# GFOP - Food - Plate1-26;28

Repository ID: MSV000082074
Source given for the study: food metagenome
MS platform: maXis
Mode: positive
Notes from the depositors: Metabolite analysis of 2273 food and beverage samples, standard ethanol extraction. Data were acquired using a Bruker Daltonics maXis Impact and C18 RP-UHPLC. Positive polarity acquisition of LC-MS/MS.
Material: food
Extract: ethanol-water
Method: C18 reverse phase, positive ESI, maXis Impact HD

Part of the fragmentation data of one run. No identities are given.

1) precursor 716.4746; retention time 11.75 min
313.1950 30
395.2430 24
429.2761 25
433.2303 24
433.2866 23
438.2728 24
438.7912 28
453.2893 25
453.7878 31
525.3378 31
563.3647 27
569.3737 23
667.4377 24
716.4719 999

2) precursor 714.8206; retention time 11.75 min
244.1598 362
389.2443 479
431.7762 457
447.2886 571
482.3075 355
505.3212 337
535.3314 340
554.3624 315
651.4180 315
667.4424 315
668.0961 362
711.4209 999
711.8207 512
712.4202 428

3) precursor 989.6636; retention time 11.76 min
505.3226 34
621.4051 26
679.4474 32
737.5002 32
853.5793 34
987.7025 35
989.6638 999

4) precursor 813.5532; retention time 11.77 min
534.2528 227
535.2604 754
536.2642 261
537.2669 45
813.5521 999

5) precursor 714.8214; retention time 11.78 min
117.0889 999
157.1215 455
175.1308 495
313.1912 455
389.2384 500
395.2412 470
447.2910 504
467.2977 646
505.3243 509
593.3703 475
621.4052 519
711.4088 813
711.8043 685
712.4387 598

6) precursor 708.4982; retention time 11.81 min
439.1990 62
495.2582 714
496.2590 182
551.3190 959
552.3228 408
553.3221 52
607.3795 999
608.3825 432
609.3856 83
663.4426 974
664.4465 431
665.4413 64
706.7969 52
708.4991 187

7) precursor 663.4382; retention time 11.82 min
380.2403 201
409.2572 205
438.2795 267
439.1951 264
467.2964 205
495.2579 999
496.2641 351
551.3206 894
552.3254 388
607.3765 402
608.3802 286
660.1718 279
660.4227 269
663.4397 359

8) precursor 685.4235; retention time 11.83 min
665.4521 6
682.1140 6
682.4429 9
682.7823 5
685.4224 999

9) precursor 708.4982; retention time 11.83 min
439.1935 100
495.2584 583
496.2606 246
551.3180 993
552.3207 346
553.3242 44
607.3806 999
608.3842 373
609.3839 53
663.4418 815
664.4429 389
665.4380 89
706.1260 36
708.4914 108

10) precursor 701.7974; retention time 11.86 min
266.1736 35
375.2271 26
389.2380 24
431.7718 28
460.2866 55
489.3134 27
505.3182 39
518.3311 37
525.3436 25
698.4308 36
698.9362 35
699.4409 27
699.9612 28
701.7953 999

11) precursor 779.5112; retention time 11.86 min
151.0816 37
157.1024 37
157.1205 57
380.2400 42
490.3020 57
496.3155 51
548.3461 40
737.4954 43
779.5095 999

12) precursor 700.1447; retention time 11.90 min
117.0895 684
389.2427 640
438.2876 489
447.2831 494
467.2946 445
547.3557 489
679.4548 581
696.7090 635
696.8002 690
696.9514 874
697.1252 793
697.4651 543
697.7999 602
698.4445 999
